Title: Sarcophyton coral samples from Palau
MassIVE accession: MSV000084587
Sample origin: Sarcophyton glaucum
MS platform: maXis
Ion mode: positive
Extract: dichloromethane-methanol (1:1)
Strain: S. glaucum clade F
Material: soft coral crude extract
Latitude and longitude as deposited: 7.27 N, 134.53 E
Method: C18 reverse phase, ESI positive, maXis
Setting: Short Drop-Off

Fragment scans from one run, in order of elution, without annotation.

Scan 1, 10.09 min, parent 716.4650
m/z	184.0540	325.2583	333.1960	352.3147	409.1978	416.3130	424.2451	428.3690	429.3708	460.2184	461.2232	462.2173	463.2346	497.2751	579.4382	581.4461	669.4082	670.4059	680.4850	713.4802	714.4904	716.4650
Int.	3	1	1	2	1	1	1	2	1	16	5	5	1	1	1	1	2	2	2	3	4	100

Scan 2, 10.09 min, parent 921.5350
m/z	305.9704	565.1993	583.2125	584.2129	593.1931	594.1996	625.2220	626.2260	627.2183	628.2222	641.2213	642.2259	643.2317	644.2337	645.2290	646.2341	903.5231	904.5255	905.5209	918.5381	919.5366	921.5429
Int.	3	3	4	2	6	3	100	36	32	14	2	8	41	18	13	4	14	7	7	4	3	19

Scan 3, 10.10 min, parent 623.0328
m/z	262.2386	289.9283	331.9448	341.2017	351.9491	367.1798	368.1840	369.1920	393.9649	413.9727	415.9655	455.9826	475.9886	477.9850	540.0037	541.0051	558.0138	561.4272	620.4590	621.4488	621.5082	623.0317
Int.	19	5	9	5	6	44	11	11	14	9	11	14	14	35	81	12	25	8	7	10	7	100

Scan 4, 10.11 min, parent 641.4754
m/z	262.2396	323.1876	325.2029	341.2340	342.2450	357.2316	358.2353	383.2101	385.2280	386.2314	387.2334	403.2402	421.2880	500.4804	518.4905	579.4376	581.4522	582.4538	638.4439	638.5356	639.4593	641.4750
Int.	2	2	4	8	2	28	5	8	41	10	2	5	3	4	3	4	10	3	4	2	26	100

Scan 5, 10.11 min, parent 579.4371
m/z	105.0404	107.0542	119.0569	131.0582	133.0751	135.0914	145.0742	159.0931	161.1081	173.1113	295.1762	321.1721	322.2011	323.1874	324.1912	325.2032	326.2070	327.2171	535.3898	576.4667	577.4359	579.4376
Int.	2	3	1	1	3	1	2	2	1	2	4	3	2	18	5	26	4	3	1	3	42	100

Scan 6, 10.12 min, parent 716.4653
m/z	184.0527	203.0880	302.1714	325.2631	333.1968	334.2013	352.3103	365.1618	416.3146	428.3667	460.2204	461.2232	462.2160	463.2141	497.2751	498.2789	713.3862	713.4893	713.5341	714.4897	714.5967	716.4647
Int.	5	2	2	2	2	2	2	2	3	2	21	5	6	2	14	4	2	4	4	5	2	100

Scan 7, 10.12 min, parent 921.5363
m/z	305.9696	565.1985	583.2098	584.2095	585.1995	593.1958	595.1878	625.2212	626.2237	627.2202	628.2193	642.2251	643.2312	644.2319	645.2310	646.2344	903.5187	904.5248	905.5140	906.5170	919.5403	921.5306
Int.	3	3	5	3	3	6	3	100	43	33	15	11	43	19	17	5	8	7	4	2	3	14

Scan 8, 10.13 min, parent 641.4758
m/z	262.2382	323.1883	325.2030	341.2334	357.1982	357.2325	383.2115	384.2205	385.2280	386.2353	500.4855	518.4907	579.4379	580.4401	581.4509	582.4559	583.4646	638.4519	638.5296	639.3397	639.4587	641.4753
Int.	8	8	9	5	5	17	31	6	36	8	5	6	12	5	17	7	7	11	7	4	62	100

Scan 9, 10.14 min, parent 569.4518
m/z	107.0549	121.0740	147.0920	163.0513	181.0596	187.0163	267.1016	311.1862	311.2986	313.1651	313.2016	314.2070	315.1806	315.2214	317.1987	325.1591	566.4306	566.6219	567.2959	567.3358	567.4374	569.4521
Int.	1	1	1	1	2	6	1	2	1	1	8	3	2	1	1	1	3	2	1	1	17	100

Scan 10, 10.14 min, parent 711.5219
m/z	149.0701	151.0507	163.0520	165.0678	166.0726	177.0682	189.0717	191.0842	203.0880	205.1024	273.1734	283.1562	301.1673	302.1731	333.1957	334.1985	335.1989	379.3145	454.2900	460.2151	708.5226	709.5274
Int.	3	7	10	20	4	10	3	8	15	4	11	13	28	6	100	25	3	6	4	8	7	7

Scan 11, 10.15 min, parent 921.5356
m/z	305.9683	565.1973	583.2033	584.2115	593.1929	594.1943	625.2211	626.2267	627.2189	628.2196	642.2282	643.2308	644.2343	645.2329	646.2324	903.5273	904.5217	905.5239	918.5408	918.5828	919.5751	921.5355
Int.	5	6	5	3	8	3	100	33	37	10	11	45	22	17	5	13	6	6	3	3	3	15

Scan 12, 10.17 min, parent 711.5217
m/z	149.0721	151.0509	163.0520	165.0684	177.0693	191.0870	203.0881	205.1035	255.1569	273.1334	273.1707	283.1551	301.1676	302.1712	315.1844	333.1959	334.2004	379.3138	460.2155	576.4984	708.5258	709.5379
Int.	2	7	11	19	9	6	9	5	3	3	10	10	23	7	3	100	22	4	4	7	4	4

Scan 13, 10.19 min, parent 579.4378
m/z	95.0533	105.0394	107.0546	119.0556	133.0742	135.0913	145.0760	147.0914	159.0929	161.1088	307.1907	321.1730	322.2032	323.1878	324.1909	325.2035	326.2068	327.2130	576.4966	577.4250	577.4962	579.4369
Int.	1	1	1	1	1	1	1	1	1	1	1	2	1	14	3	23	4	1	5	5	2	100

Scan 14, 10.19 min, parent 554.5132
m/z	95.0535	109.0711	119.0561	123.0885	161.1097	235.1886	252.2173	266.2707	284.2826	285.2855	294.2307	297.1723	299.1857	301.2030	500.4807	518.4913	519.4954	536.5032	537.5047	538.5081	551.6282	552.6287
Int.	8	7	6	7	7	10	33	28	38	11	7	12	6	8	6	61	28	100	40	10	19	6

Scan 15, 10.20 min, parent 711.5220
m/z	151.0511	163.0529	165.0680	166.0720	177.0698	189.0701	191.0865	203.0876	205.1021	255.1596	273.1368	273.1709	283.1577	301.1678	302.1731	315.1871	333.1964	334.1989	335.2030	379.3148	576.4945	709.5419
Int.	8	8	20	3	8	3	5	11	4	3	3	12	12	27	7	3	100	22	3	5	4	3

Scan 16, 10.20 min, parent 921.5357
m/z	305.9682	478.1958	565.1979	583.2147	593.1956	594.1921	599.2834	625.2219	626.2253	627.2233	628.2203	629.2277	640.2866	642.2241	643.2320	644.2342	645.2332	646.2389	903.5226	904.5273	905.5246	921.5319
Int.	3	3	4	7	8	3	3	100	41	35	12	4	3	11	63	28	21	5	11	9	5	16

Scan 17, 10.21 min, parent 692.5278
m/z	123.0494	165.0703	221.0985	224.1856	251.1088	269.1653	374.2982	381.2965	434.2645	438.2961	439.3037	449.2585	558.4835	559.4887	626.4875	628.5316	629.5324	630.5461	689.5356	690.4777	690.5345	692.5277
Int.	4	4	4	7	4	3	15	6	4	29	10	3	25	6	5	35	12	4	42	8	29	100

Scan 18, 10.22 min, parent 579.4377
m/z	321.1734	323.1877	324.1915	325.2035	577.4208	579.4373
Int.	1	8	2	2	2	100

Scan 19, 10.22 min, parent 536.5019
m/z	94.0333	107.0555	119.0571	133.0742	219.1909	245.2103	250.2385	251.2419	256.2490	262.2384	263.2418	264.2454	280.2503	281.2543	500.4779	518.4905	519.4938
Int.	2	1	1	2	1	2	8	1	4	100	21	2	21	4	1	3	1

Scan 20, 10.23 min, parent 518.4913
m/z	94.0332	95.0539	107.0539	119.0601	121.0724	133.0732	179.0828	245.2104	250.2378	251.2420	256.2489	261.1663	262.2386	263.2421	264.2468	280.2501	281.2533	515.3600	516.3568	518.4886
Int.	2	1	1	1	3	1	1	2	8	2	3	1	100	20	3	22	4	2	2	2

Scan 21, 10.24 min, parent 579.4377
m/z	105.0398	119.0565	133.0741	135.0906	321.1740	323.1872	324.1907	325.2016	577.4224	579.4375
Int.	1	1	1	1	1	12	3	2	2	100

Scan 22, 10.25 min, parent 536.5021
m/z	93.0376	94.0326	95.0529	105.0410	119.0561	121.0733	135.0891	245.2111	250.2376	251.2402	256.2496	257.2508	262.2384	263.2424	264.2475	280.2501	281.2540	282.2655	500.4775	518.4886	519.4919
Int.	1	3	2	1	1	1	1	2	8	1	3	1	100	21	2	16	4	2	1	3	1

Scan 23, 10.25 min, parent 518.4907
m/z	93.0356	94.0334	105.0392	122.0684	123.0896	133.0727	135.0892	165.0670	179.0508	181.0620	250.2348	256.2507	261.1698	262.2387	263.2438	264.2451	280.2481	281.2484	515.3577	515.4078	516.3581	516.4421
Int.	3	7	4	3	3	4	3	2	3	3	9	5	8	100	21	3	22	4	7	3	2	3

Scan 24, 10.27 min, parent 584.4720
m/z	123.0123	123.0535	139.0857	145.0762	151.0868	159.0917	161.1063	171.0955	324.1944	325.2036	326.2061	327.1847	327.2184	328.2205	329.1972	329.2324	330.2027	331.2126	580.4390	581.4528	582.4562	584.4715
Int.	2	2	1	3	3	2	2	1	3	32	12	2	18	4	8	3	2	2	1	59	40	100

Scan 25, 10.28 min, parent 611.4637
m/z	123.0146	145.0766	179.0860	283.2663	295.1873	299.2910	327.2158	351.1844	353.1982	354.1987	355.1619	355.2151	356.2177	357.2302	358.2370	608.3800	608.4348	608.4724	608.6713	609.3367	609.4526	611.4628
Int.	1	2	1	1	1	1	1	2	6	2	1	100	21	8	1	1	3	2	1	8	17	62

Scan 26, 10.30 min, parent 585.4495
m/z	107.0551	133.0737	147.0898	175.1245	211.0766	265.0941	282.2638	283.2681	299.1885	325.1996	326.2081	327.2157	328.2220	329.1988	329.2321	525.4271	581.4515	582.4561	583.2772	583.3403	583.4670	585.4471
Int.	1	1	1	1	1	1	1	1	1	1	1	5	2	3	1	1	1	13	1	1	51	100

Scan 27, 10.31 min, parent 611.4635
m/z	147.0919	223.0773	251.1113	283.2491	297.1938	307.1860	307.2973	325.1559	353.2020	354.2025	355.2152	356.2176	357.2280	358.2436	359.2195	551.4326	552.4484	608.4355	608.6712	609.3356	609.4456	611.4625
Int.	2	2	2	2	2	3	2	2	10	2	100	23	11	2	2	2	2	10	2	15	34	99

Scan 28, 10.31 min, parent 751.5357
m/z	184.0517	185.0564	237.0938	239.2245	313.2642	321.3044	325.2009	361.2707	495.2936	496.2888	497.3025	498.3078	580.4485	581.4487	583.4722	584.4678	599.5008	748.5133	748.5594	748.6091	749.5687	751.5364
Int.	2	2	2	2	2	2	2	2	7	2	16	4	2	2	2	2	2	2	2	2	8	100

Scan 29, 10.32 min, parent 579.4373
m/z	93.0378	133.0743	147.0918	159.0937	323.1877	324.1908	325.2033	577.4247	579.4369
Int.	1	1	1	1	12	3	1	2	100

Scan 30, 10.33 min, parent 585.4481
m/z	81.0348	105.0367	133.0733	157.0757	173.1095	205.1399	209.0613	299.2915	325.2006	326.2073	327.2174	328.2202	329.2019	329.2361	330.2392	331.2088	333.2352	581.4424	582.4510	583.2661	583.4664	585.4505
Int.	2	2	2	2	2	2	2	2	7	6	16	7	6	5	3	2	3	2	43	2	100	64

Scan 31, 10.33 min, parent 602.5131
m/z	105.0398	119.0571	133.0739	135.0906	145.0749	147.0903	159.0926	173.1114	177.1070	185.1120	187.1269	199.1285	225.1468	283.1904	301.2043	302.2095	343.2142	345.2303	348.2209	599.4618	599.5346	600.4666
Int.	16	11	16	10	15	14	19	16	10	11	11	16	11	18	28	12	37	14	27	100	10	95

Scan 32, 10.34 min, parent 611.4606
m/z	84.9971	95.0545	105.0389	135.0914	165.0684	295.1906	307.1860	325.2018	352.1875	353.1998	354.2030	355.2144	356.2209	357.1927	357.2320	553.4513	608.4333	608.6669	609.2913	609.3358	609.4523	611.4638
Int.	5	3	3	4	3	3	3	7	3	19	10	54	12	5	15	4	15	11	4	15	54	100

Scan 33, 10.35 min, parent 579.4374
m/z	93.0379	107.0543	121.0728	133.0744	135.0901	159.0930	323.1873	324.1899	325.2028	577.4208	579.4368
Int.	1	1	1	1	1	1	11	2	1	1	100

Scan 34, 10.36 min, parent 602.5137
m/z	95.0537	133.0752	145.0761	147.0925	149.1067	159.0928	161.1107	169.0781	171.0959	201.1459	283.1886	301.2015	343.2124	344.2200	345.2289	347.2106	347.2397	348.2197	540.4487	583.4666	599.4623	600.4684
Int.	8	7	7	5	5	10	7	5	8	7	8	13	40	11	12	7	7	8	5	5	100	52

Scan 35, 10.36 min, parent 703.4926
m/z	97.0690	299.1860	311.2600	347.2476	352.3117	393.1918	416.3109	430.3412	447.2452	448.2494	449.2570	555.4374	556.4421	557.4365	644.5237	683.5193	684.5182	700.5491	701.3696	701.4306	701.5411	703.4923
Int.	1	1	1	1	1	2	2	1	16	4	2	5	2	1	1	2	1	2	1	1	5	100

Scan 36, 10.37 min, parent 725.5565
m/z	104.0768	181.0610	186.1279	193.0631	237.0942	267.1051	353.1846	422.2985	466.2642	469.3091	470.3104	593.5085	607.3856	662.5521	669.5878	685.4319	686.4404	687.4435	722.5364	723.3746	723.5458	725.5551
Int.	3	2	2	2	2	2	2	3	2	37	10	5	2	4	2	9	7	4	4	2	8	100

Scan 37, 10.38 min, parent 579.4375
m/z	107.0558	119.0582	121.0728	123.0507	133.0751	135.0924	147.0913	159.0947	161.1081	282.2669	321.1703	323.1879	324.1904	325.2030	326.2057	327.2195	457.3668	463.2946	464.2997	576.4302	577.4240	579.4370
Int.	1	1	1	1	1	1	1	1	1	1	3	20	4	8	1	3	1	1	1	5	9	100

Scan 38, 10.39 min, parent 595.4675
m/z	95.0525	181.0616	200.1470	209.0591	237.0950	309.2048	311.2828	325.2032	337.1663	337.2014	338.1746	339.1819	339.2213	340.2205	341.1995	343.2109	592.6750	593.4207	593.4498	593.5164	593.6804	595.4626
Int.	4	6	3	3	4	7	3	4	14	6	5	16	10	3	25	10	6	30	31	3	4	100

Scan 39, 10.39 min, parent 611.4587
m/z	84.9947	121.0360	177.0668	309.1151	327.2161	341.1989	351.1827	352.1832	353.2001	354.2047	355.2149	356.2168	357.2292	358.2354	551.4460	553.4374	608.3370	608.4258	608.6755	609.3339	609.4478	611.4624
Int.	2	2	2	2	2	2	2	3	9	3	28	6	10	4	2	2	2	9	2	10	22	100

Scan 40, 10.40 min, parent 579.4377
m/z	95.0550	109.0712	121.0727	123.0519	133.0740	137.1061	161.1078	173.1105	179.0850	277.1300	282.2637	321.1724	322.2078	323.1875	324.1913	325.2022	326.2079	327.2143	519.3012	576.4300	577.4218	579.4370
Int.	1	1	2	2	2	1	1	1	1	1	1	4	1	24	6	14	2	4	1	2	12	100

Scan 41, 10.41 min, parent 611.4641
m/z	123.0129	133.0740	251.1095	323.1866	325.2080	327.2186	341.1985	351.1756	352.1871	353.1992	353.2352	354.2020	355.2158	356.2199	357.2291	358.2325	551.4503	608.4316	608.6710	609.3371	609.4469	611.4652
Int.	1	1	1	1	1	1	1	2	2	5	2	2	23	6	6	1	1	10	1	6	15	100

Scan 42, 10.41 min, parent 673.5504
m/z	123.0128	149.1078	161.1081	181.0632	310.2633	311.2669	374.2707	388.1949	414.2176	415.2358	417.3021	418.3036	419.3132	558.3817	563.3506	611.4780	670.5058	671.3701	671.4100	671.4830	671.5966	673.5474
Int.	3	3	2	2	6	2	2	2	3	2	46	12	3	2	2	2	7	3	2	17	6	100

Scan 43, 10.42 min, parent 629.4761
m/z	123.0152	147.0916	310.2613	343.2142	370.2325	371.2124	372.2128	373.2222	374.2361	474.3088	475.3070	530.3741	531.3923	566.4682	567.4717	572.5065	573.4464	586.4390	626.4895	626.5352	627.4929	629.4784
Int.	5	4	8	10	5	100	24	10	17	14	4	12	5	7	7	6	3	8	14	26	63	70

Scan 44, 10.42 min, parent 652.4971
m/z	115.0569	159.0938	179.0850	325.2038	332.2471	333.2437	377.3091	395.3202	396.2473	396.3205	397.2504	574.4738	581.4554	588.4975	589.4968	608.4236	609.4249	649.4313	649.5258	650.4974	650.5378	652.4965
Int.	44	7	8	13	22	8	12	17	45	8	10	19	7	40	13	32	21	8	16	17	22	100

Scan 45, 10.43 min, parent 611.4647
m/z	84.9940	93.0367	107.0536	109.0724	123.0887	135.0901	177.1434	297.1944	325.2042	327.2183	351.1844	352.1865	353.1989	355.2157	356.2193	357.1963	357.2299	358.2325	608.4240	609.3365	609.4390	611.4641
Int.	1	1	1	1	1	1	1	1	1	1	1	1	3	22	6	1	4	1	18	4	14	100

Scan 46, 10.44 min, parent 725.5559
m/z	109.0720	337.2621	419.2530	420.2554	469.3091	470.3116	471.3173	495.2623	496.2681	551.3257	552.3279	593.5110	594.5163	607.3911	608.3992	663.4471	685.4355	686.4410	722.5626	723.5115	723.5472	725.5568
Int.	1	1	1	1	34	11	1	2	1	2	1	2	2	2	1	1	3	1	1	1	2	100

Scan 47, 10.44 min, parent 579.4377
m/z	95.0536	107.0550	109.0712	121.0725	123.0898	135.0907	149.0730	149.1066	171.0939	175.0879	231.1207	262.2389	321.1714	323.1871	324.1917	325.2040	326.2069	327.2165	564.5350	576.4642	577.4221	579.4384
Int.	2	2	2	3	2	3	2	2	2	2	3	6	5	54	10	20	4	4	2	2	25	100

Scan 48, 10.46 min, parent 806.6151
m/z	165.0709	184.0518	196.0547	496.3177	803.6050	804.6074	806.6149
Int.	1	3	1	1	2	1	100

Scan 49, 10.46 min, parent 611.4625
m/z	84.9933	95.0541	105.0396	121.0734	133.0736	147.0919	165.0683	187.1270	297.1874	327.2173	351.1819	352.1878	353.1976	354.2028	355.2152	356.2217	357.2317	358.2357	608.4240	609.3389	609.4438	611.4583
Int.	3	2	2	2	2	2	4	2	2	3	3	2	12	2	26	9	9	2	16	10	24	100

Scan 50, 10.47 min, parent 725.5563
m/z	109.0719	161.1092	337.2638	347.2087	439.2020	469.3103	470.3107	471.3177	495.2638	496.2668	551.3343	552.3329	607.3845	608.3917	663.4554	685.4346	686.4385	722.5361	722.5788	723.5202	723.5837	725.5552
Int.	3	3	3	3	3	31	5	3	9	6	8	4	10	5	7	8	4	3	4	6	5	100

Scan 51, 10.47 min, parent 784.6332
m/z	247.2268	259.2272	260.2309	276.2556	277.2582	294.2678	310.2996	328.3111	329.3135	366.3291	394.3615	406.3629	424.3729	425.3767	586.5562	587.5585	588.5677	589.5734	604.5649	605.5695	766.6223	767.6262
Int.	3	15	4	100	21	11	3	22	6	3	5	5	14	4	35	18	10	4	21	11	15	8

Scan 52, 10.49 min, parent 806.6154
m/z	184.0513	803.6202	806.6151
Int.	1	1	100

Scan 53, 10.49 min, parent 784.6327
m/z	147.0918	247.2255	259.2267	260.2310	276.2553	277.2579	294.2664	295.2723	328.3105	329.3146	394.3614	406.3619	424.3737	425.3766	586.5551	587.5570	588.5685	589.5757	604.5657	605.5683	766.6230	767.6259
Int.	3	4	19	4	100	24	10	3	17	4	5	3	18	5	32	17	9	3	17	9	10	5

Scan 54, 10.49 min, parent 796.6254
m/z	104.0756	124.9712	132.0749	165.0694	178.0862	184.0525	185.0557	793.5367	793.5781	794.6053	794.6954	796.6191
Int.	8	1	3	1	1	100	5	1	1	2	1	8

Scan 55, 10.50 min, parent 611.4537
m/z	84.9940	181.0613	297.1960	307.1895	310.3002	325.2081	327.2194	340.3152	351.1748	353.2022	354.2008	355.2154	356.2176	357.1877	357.2320	358.2318	608.4274	608.4642	608.5316	609.3336	609.4494	611.4594
Int.	5	3	6	6	3	4	5	3	3	9	4	31	8	3	43	6	11	8	4	12	53	100

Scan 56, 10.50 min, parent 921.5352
m/z	583.2106	584.2166	585.2014	591.2544	595.1970	606.2418	607.2480	625.2209	626.2231	627.2175	628.2175	639.2711	642.2236	643.2323	644.2355	645.2336	646.2358	647.2395	904.5302	919.6066	919.6823	921.5352
Int.	8	3	5	3	3	3	3	26	15	13	3	3	13	100	32	39	12	3	3	4	4	38

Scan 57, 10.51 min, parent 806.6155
m/z	803.6050	804.6083	806.6150
Int.	1	1	100

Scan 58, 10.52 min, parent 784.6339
m/z	247.2256	259.2282	260.2298	276.2551	277.2583	278.2659	294.2682	295.2713	328.3114	329.3138	366.3292	394.3599	424.3710	425.3767	574.5547	586.5540	587.5563	588.5660	604.5662	605.5721	766.6243	767.6230
Int.	3	19	4	100	20	3	9	3	16	6	4	4	13	4	3	28	14	9	16	7	8	6

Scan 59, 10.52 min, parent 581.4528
m/z	95.0539	121.0718	147.0939	161.1109	181.0626	245.2101	269.2128	323.1876	324.1903	325.2027	326.2071	327.1811	327.2225	341.1957	578.4263	578.5898	578.6607	579.2667	579.3214	579.4368	579.5845	581.4521
Int.	1	1	1	1	1	1	1	45	9	20	4	1	3	1	2	2	1	1	1	40	1	100

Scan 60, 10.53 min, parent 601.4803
m/z	95.0528	147.0910	179.1217	285.2062	342.2258	343.2152	344.2177	345.2297	346.2331	541.4567	542.4614	543.4691	598.4497	599.4634	601.4799
Int.	1	1	1	2	1	5	1	10	2	14	6	1	1	16	100

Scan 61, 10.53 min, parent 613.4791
m/z	147.0932	151.0886	183.0434	237.0928	263.1474	265.0923	297.1967	340.3130	354.2109	355.2135	356.2186	357.2317	358.2355	359.2383	360.2457	555.4387	610.3493	610.4565	610.5341	611.3235	611.4623	613.4800
Int.	2	2	2	2	2	2	2	2	2	17	4	22	6	3	2	2	2	6	2	3	56	100

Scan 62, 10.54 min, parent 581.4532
m/z	95.0532	107.0553	123.0148	135.0909	147.0943	149.1071	181.0621	323.1873	324.1916	325.2022	326.2063	327.2190	328.2209	341.1963	578.4282	578.5916	578.6524	579.2847	579.3746	579.4369	579.5909	581.4529
Int.	1	1	1	1	1	1	1	64	14	19	7	5	1	2	2	2	1	1	1	41	1	100

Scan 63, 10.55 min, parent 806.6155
m/z	123.0163	175.0341	184.0530	196.0546	197.0583	279.1055	311.1357	347.2509	376.3189	377.3077	417.2478	456.2241	496.3289	738.5696	746.5283	802.6158	803.4488	803.5562	803.6020	804.5947	804.6804	806.6155
Int.	1	1	1	2	1	1	1	1	1	1	1	1	1	1	1	1	1	2	3	2	1	100
